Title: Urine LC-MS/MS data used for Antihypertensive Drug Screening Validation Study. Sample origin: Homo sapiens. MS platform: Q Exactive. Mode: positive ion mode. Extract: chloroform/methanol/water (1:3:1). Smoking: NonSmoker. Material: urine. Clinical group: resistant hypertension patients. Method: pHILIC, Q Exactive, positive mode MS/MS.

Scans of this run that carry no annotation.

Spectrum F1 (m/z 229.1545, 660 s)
58.0652;92 | 60.0811;58 | 70.0651;1000 | 96.0810;68 | 114.0550;51 | 132.0651;40 | 142.0867;245 | 229.1534;987

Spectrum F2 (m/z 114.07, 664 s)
71.0685;99 | 86.0710;1000

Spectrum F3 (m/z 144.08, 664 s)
58.0655;1000 | 59.0730;327 | 98.0793;48

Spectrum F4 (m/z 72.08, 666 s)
55.0547;276 | 56.0498;13 | 57.0578;144 | 72.0810;1000

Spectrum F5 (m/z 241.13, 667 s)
58.0655;39 | 68.0496;99 | 83.0599;193 | 95.0601;114 | 96.0683;38 | 97.0756;58 | 109.0763;260 | 124.0866;1000 | 136.0874;89 | 170.0927;319 | 178.0969;77 | 195.1230;62 | 224.1022;400 | 241.1282;126

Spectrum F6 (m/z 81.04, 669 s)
53.9977;371 | 54.0342;1000

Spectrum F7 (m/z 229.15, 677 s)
70.0654;1000 | 86.0602;38 | 132.0650;113

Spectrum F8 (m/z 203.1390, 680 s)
56.0498;59 | 67.0546;61 | 70.0650;84 | 84.0810;1000 | 98.0961;523 | 126.0916;45 | 130.0866;158 | 143.1186;248 | 161.1277;117 | 203.1380;698

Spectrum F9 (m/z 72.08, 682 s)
53.0389;11 | 55.0547;288 | 56.0497;12 | 57.0578;177 | 72.0810;1000

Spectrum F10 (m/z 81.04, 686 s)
53.9977;305 | 54.0343;1000 | 55.0589;31

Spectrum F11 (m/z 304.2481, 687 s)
53.0024;66 | 55.0544;128 | 69.0701;817 | 70.0649;32 | 83.0851;30 | 88.0393;34 | 111.1164;1000 | 130.0502;31 | 199.1684;124

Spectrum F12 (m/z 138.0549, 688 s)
94.0649;132 | 96.0443;122 | 110.0597;86 | 138.0555;1000

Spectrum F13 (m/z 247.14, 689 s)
60.0558;74 | 70.0650;809 | 71.0492;77 | 72.0810;60 | 74.0239;89 | 84.0810;80 | 90.0548;59 | 115.0870;66 | 116.0710;147 | 124.0864;97 | 175.1182;175 | 187.1087;73 | 188.0908;212 | 247.1409;1000

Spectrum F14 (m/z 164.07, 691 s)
61.0108;45 | 82.0145;34 | 100.0242;1000 | 104.0701;43 | 118.0347;673 | 118.0860;38 | 123.0405;167 | 141.0512;89 | 147.0481;50

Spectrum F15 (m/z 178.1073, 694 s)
58.0652;167 | 59.0732;96 | 60.0811;191 | 67.9348;13 | 73.0284;112 | 102.0912;262 | 119.0339;100 | 132.1026;32 | 178.1082;1000

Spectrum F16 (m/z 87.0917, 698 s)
53.0390;124 | 58.0655;65 | 70.0650;1000 | 87.0919;173

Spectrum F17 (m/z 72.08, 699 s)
55.0547;253 | 56.0498;13 | 57.0574;151 | 72.0810;1000

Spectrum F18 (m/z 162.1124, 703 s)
55.0543;54 | 57.0336;52 | 57.0700;68 | 58.0655;24 | 60.0811;123 | 67.0545;171 | 85.0287;115 | 85.0651;365 | 98.0961;68 | 102.0911;99 | 103.0387;164 | 116.1068;338 | 126.0916;23 | 162.1118;1000

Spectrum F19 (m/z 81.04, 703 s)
53.9977;254 | 54.0343;1000

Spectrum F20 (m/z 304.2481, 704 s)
53.0024;58 | 55.0544;115 | 69.0700;832 | 83.0851;36 | 111.1164;1000 | 199.1683;127

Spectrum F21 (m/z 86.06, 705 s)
54.0557;192 | 57.0336;643 | 58.0655;283 | 65.9369;208 | 69.0699;288 | 71.0605;300 | 86.0604;1000

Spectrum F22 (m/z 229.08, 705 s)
70.0654;1000 | 86.0604;35 | 132.0651;120

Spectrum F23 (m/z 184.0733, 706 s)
56.0497;47 | 58.0655;28 | 60.0809;102 | 70.0649;89 | 71.0732;234 | 72.0804;114 | 86.0960;575 | 96.0799;27 | 98.9839;471 | 110.0958;24 | 113.1080;89 | 125.0003;548 | 166.0973;35 | 184.0728;1000

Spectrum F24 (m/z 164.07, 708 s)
69.0340;40 | 87.0441;41 | 100.0242;1000 | 118.0347;702 | 123.0405;117 | 129.0543;49 | 141.0512;101 | 147.0650;33

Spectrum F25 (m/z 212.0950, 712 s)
53.0023;16 | 58.0652;145 | 59.0493;21 | 70.0649;7 | 72.0805;117 | 86.0960;6 | 88.0753;27 | 90.0914;84 | 123.0108;122 | 141.0210;10 | 168.0686;34 | 212.0958;1000

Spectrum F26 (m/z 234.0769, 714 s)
62.9293;423 | 112.0735;119 | 144.9928;582 | 187.8825;1000 | 210.8992;492 | 217.1078;31 | 234.0772;667

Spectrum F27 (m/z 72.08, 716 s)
55.0548;303 | 56.0498;26 | 57.0575;161 | 72.0810;1000

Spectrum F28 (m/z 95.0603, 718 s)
53.9978;708 | 54.0343;369 | 68.0497;200 | 95.0600;1000

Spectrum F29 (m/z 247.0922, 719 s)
55.0183;78 | 56.0499;187 | 73.0282;97 | 84.0445;1000 | 84.0810;172 | 100.0394;141 | 101.0233;182 | 118.0498;208 | 130.0501;597 | 138.0555;187 | 166.0507;81 | 184.0611;108 | 206.0720;125 | 212.0557;150

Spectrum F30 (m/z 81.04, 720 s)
53.9977;220 | 54.0343;1000

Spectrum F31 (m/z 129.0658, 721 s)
56.0498;150 | 83.0607;1000 | 129.0653;170

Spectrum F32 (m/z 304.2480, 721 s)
53.0024;50 | 55.0544;113 | 69.0700;715 | 111.1164;1000 | 199.1684;120

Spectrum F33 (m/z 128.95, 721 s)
56.0498;112 | 83.0606;1000

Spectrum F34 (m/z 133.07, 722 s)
64.9274;60 | 73.0104;136 | 88.0217;180 | 90.0553;561 | 91.0580;1000 | 105.0008;62 | 109.9492;76

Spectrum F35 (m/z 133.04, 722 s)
57.0340;39 | 64.9274;58 | 73.0109;134 | 87.0634;34 | 88.0218;130 | 88.0588;52 | 90.0553;538 | 91.0213;45 | 91.0580;1000 | 105.0008;34 | 109.9492;62 | 115.0331;37 | 115.0694;35 | 133.0430;263

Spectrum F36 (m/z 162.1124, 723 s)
55.0183;266 | 56.0498;306 | 60.0809;198 | 70.0649;211 | 74.0601;95 | 75.0634;69 | 85.0286;201 | 98.0599;1000 | 102.0919;85 | 103.0387;253 | 116.0706;311 | 121.0685;74 | 144.0652;286 | 162.1115;948

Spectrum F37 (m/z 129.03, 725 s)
56.0498;111 | 83.0607;1000

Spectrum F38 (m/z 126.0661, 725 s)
54.0342;32 | 56.0498;32 | 61.0343;30 | 81.0448;880 | 82.0526;198 | 95.0240;64 | 109.0396;309 | 109.0634;63 | 109.0763;85 | 113.0157;32 | 126.0661;1000

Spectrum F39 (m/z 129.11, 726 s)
56.0498;107 | 83.0607;1000

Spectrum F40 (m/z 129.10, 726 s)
56.0498;112 | 83.0600;1000

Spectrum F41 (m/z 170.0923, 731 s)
56.0498;155 | 83.0606;1000 | 96.0684;31 | 124.0867;175 | 129.0654;513 | 170.0925;48

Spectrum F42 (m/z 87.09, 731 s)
53.0390;108 | 58.0656;61 | 70.0650;1000 | 87.0920;134

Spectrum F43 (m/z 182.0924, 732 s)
68.0497;191 | 95.0600;1000 | 138.1029;396

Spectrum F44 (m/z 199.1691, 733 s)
53.0023;78 | 55.0544;167 | 69.0700;1000 | 111.1164;717 | 125.1076;31 | 171.0880;36

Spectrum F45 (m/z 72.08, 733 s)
55.0547;307 | 56.0497;24 | 57.0574;154 | 72.0810;1000

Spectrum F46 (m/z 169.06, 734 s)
62.9819;48 | 100.0753;247 | 128.9528;1000 | 151.0480;336 | 152.0320;167 | 169.0580;46

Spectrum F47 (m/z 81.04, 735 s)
53.9978;335 | 54.0343;1000

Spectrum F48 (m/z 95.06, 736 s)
53.9977;988 | 54.0343;623 | 68.0496;244 | 95.0600;1000

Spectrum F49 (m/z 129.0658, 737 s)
56.0500;115 | 83.0600;1000 | 84.0444;31 | 90.0547;57 | 110.0716;65 | 114.0656;47 | 126.0661;45 | 129.0654;558

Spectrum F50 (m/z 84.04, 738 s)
53.0026;82 | 56.0499;1000

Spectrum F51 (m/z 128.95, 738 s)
56.0498;102 | 83.0606;1000

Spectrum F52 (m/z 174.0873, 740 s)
60.0559;57 | 68.0496;140 | 69.0335;54 | 70.0649;509 | 71.0492;116 | 84.0444;44 | 86.0596;64 | 114.0551;1000 | 174.0876;262

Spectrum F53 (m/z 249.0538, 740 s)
58.9952;488 | 76.0394;35 | 86.9902;90 | 88.0392;37 | 100.0213;591 | 116.0164;199 | 128.9527;188 | 144.0110;44 | 146.0265;179 | 157.0421;33 | 162.0218;117 | 191.0412;331 | 203.0495;1000 | 249.0533;48

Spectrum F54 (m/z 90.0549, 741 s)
70.0649;55 | 72.0806;1000 | 90.0547;140

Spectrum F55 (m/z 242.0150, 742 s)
74.0057;897 | 78.9671;1000 | 79.0304;67 | 83.0607;116 | 90.9670;401 | 106.9627;80 | 120.0112;713 | 124.9724;98 | 129.0668;90 | 134.9561;112 | 152.9677;960 | 196.0102;126 | 224.9895;113 | 242.0150;298

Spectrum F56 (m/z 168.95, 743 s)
55.0729;37 | 55.9226;31 | 72.0444;35 | 100.0755;303 | 123.0547;52 | 128.0465;42 | 128.9529;869 | 151.0482;1000 | 152.0318;529

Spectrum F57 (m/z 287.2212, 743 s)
53.0026;56 | 55.0547;221 | 69.0700;896 | 111.1165;1000

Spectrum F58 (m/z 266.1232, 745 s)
69.0335;129 | 70.0651;157 | 86.0597;144 | 87.0441;282 | 97.0285;82 | 98.0601;289 | 116.0710;163 | 128.0699;60 | 182.0805;60 | 230.1033;225 | 248.1125;1000 | 266.1215;172

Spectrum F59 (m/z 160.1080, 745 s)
55.0544;325 | 56.0499;86 | 59.0496;84 | 60.0559;128 | 72.0805;101 | 82.0653;75 | 83.0492;68 | 98.0601;14 | 100.0755;459 | 101.0599;450 | 118.0859;69 | 143.0812;15 | 160.1082;1000

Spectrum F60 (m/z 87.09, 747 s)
53.0390;138 | 58.0655;52 | 70.0650;1000 | 87.0918;152

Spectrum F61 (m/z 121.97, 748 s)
80.9479;1000 | 81.0447;45 | 95.0600;326

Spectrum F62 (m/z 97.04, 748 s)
54.0413;49 | 69.0450;758 | 70.0649;82 | 97.0394;1000

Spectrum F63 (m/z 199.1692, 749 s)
53.0023;90 | 55.0544;154 | 69.0700;1000 | 111.1164;631 | 156.0647;34

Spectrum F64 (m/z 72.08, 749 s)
55.0547;316 | 56.0497;29 | 57.0574;180 | 72.0810;1000

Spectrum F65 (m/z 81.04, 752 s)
53.9976;269 | 54.0342;1000

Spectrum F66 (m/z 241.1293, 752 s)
83.0607;233 | 93.0443;143 | 95.0600;103 | 110.0716;1000 | 122.0715;94 | 156.0777;102 | 164.0814;101 | 170.0925;219 | 181.1079;36 | 200.0405;53 | 224.1017;292 | 241.1282;90

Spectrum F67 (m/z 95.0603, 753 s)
53.9978;975 | 54.0343;513 | 68.0496;182 | 84.0583;39 | 95.0602;1000

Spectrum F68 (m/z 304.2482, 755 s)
53.0027;55 | 55.0547;134 | 69.0699;726 | 111.1173;1000 | 199.1708;133

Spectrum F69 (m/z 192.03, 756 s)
58.0315;37 | 58.9953;625 | 71.9147;42 | 86.9902;80 | 88.0392;233 | 100.0214;420 | 105.0007;198 | 146.0266;1000 | 146.0594;494 | 192.0321;111

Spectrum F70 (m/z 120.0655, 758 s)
56.0498;714 | 57.0336;41 | 58.0655;48 | 74.0601;1000 | 102.0547;226 | 120.0652;64

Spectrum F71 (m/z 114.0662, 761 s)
72.0445;16 | 72.0804;11 | 86.0711;138 | 114.0657;1000

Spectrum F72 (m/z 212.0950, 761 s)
53.0023;27 | 58.0652;163 | 59.0493;24 | 70.0649;9 | 72.0806;116 | 88.0754;35 | 90.0916;78 | 123.0109;128 | 141.0210;10 | 168.0680;43 | 212.0958;1000

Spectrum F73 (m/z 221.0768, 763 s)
59.0494;72 | 60.0448;1000 | 70.0288;604 | 74.0234;831 | 84.0444;123 | 85.8820;54 | 88.0393;266 | 105.0334;81 | 106.0495;763 | 130.0499;616 | 157.0608;72 | 175.0724;311 | 203.0666;260 | 221.0755;296

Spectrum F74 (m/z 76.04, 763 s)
58.0656;1000 | 59.0732;534 | 69.3742;31 | 76.0394;173

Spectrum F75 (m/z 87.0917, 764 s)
53.0390;117 | 58.0656;57 | 70.0650;1000 | 87.0919;150

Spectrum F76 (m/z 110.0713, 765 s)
56.0498;268 | 81.0447;49 | 82.0525;35 | 83.0600;975 | 93.0444;541 | 110.0718;1000

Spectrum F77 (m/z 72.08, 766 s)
55.0547;363 | 56.0497;31 | 57.0578;185 | 72.0810;1000

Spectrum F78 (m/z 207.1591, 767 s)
53.0026;40 | 55.0546;158 | 57.0702;387 | 71.0281;36 | 89.0595;1000 | 101.0964;162 | 124.0866;48 | 133.0872;102 | 151.0958;52 | 165.1129;59

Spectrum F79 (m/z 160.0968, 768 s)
55.0546;43 | 56.0497;38 | 68.0496;52 | 69.0334;44 | 70.0654;269 | 72.0810;65 | 79.0544;57 | 98.0599;522 | 100.0754;221 | 101.0597;155 | 116.0698;140 | 142.0624;44 | 142.0863;765 | 160.0964;1000

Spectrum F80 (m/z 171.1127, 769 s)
55.0543;81 | 57.0573;81 | 72.0446;218 | 72.0804;32 | 83.0606;31 | 83.0851;32 | 84.0802;74 | 89.0707;115 | 108.0804;129 | 111.0919;38 | 125.0911;193 | 125.1078;1000 | 154.0866;32 | 171.1134;931

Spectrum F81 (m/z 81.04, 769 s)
53.9976;331 | 54.0343;1000

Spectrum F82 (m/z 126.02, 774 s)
81.0446;63 | 108.0110;452 | 109.0752;121 | 126.0218;1000

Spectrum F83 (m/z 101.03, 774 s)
55.0296;204 | 59.0606;1000 | 60.0447;121

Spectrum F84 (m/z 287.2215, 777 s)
53.0023;94 | 55.0547;178 | 69.0700;986 | 111.1165;1000

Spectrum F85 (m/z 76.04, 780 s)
58.0656;1000 | 59.0731;612 | 62.9937;33 | 63.3935;37 | 76.0394;231

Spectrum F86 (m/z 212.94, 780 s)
58.0655;110 | 59.0687;33 | 62.9820;176 | 73.0839;35 | 91.0947;37 | 123.0107;37 | 128.9528;1000 | 168.0700;35

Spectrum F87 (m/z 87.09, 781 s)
53.0390;133 | 58.0656;68 | 70.0650;1000 | 87.0919;169

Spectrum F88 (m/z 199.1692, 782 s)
53.0026;91 | 55.0547;167 | 69.0700;1000 | 83.0851;32 | 111.1164;623 | 156.0647;31

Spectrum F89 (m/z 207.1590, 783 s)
53.0026;44 | 55.0546;246 | 57.0700;350 | 58.9685;40 | 83.0858;48 | 84.8933;49 | 89.0595;1000 | 92.0387;41 | 101.0964;63 | 120.0814;61 | 124.0866;59 | 133.0858;216 | 151.0958;72 | 165.1129;84

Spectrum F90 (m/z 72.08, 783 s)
53.0389;19 | 55.0547;313 | 56.0497;21 | 57.0578;178 | 72.0810;1000

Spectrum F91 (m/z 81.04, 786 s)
53.9977;205 | 54.0343;1000
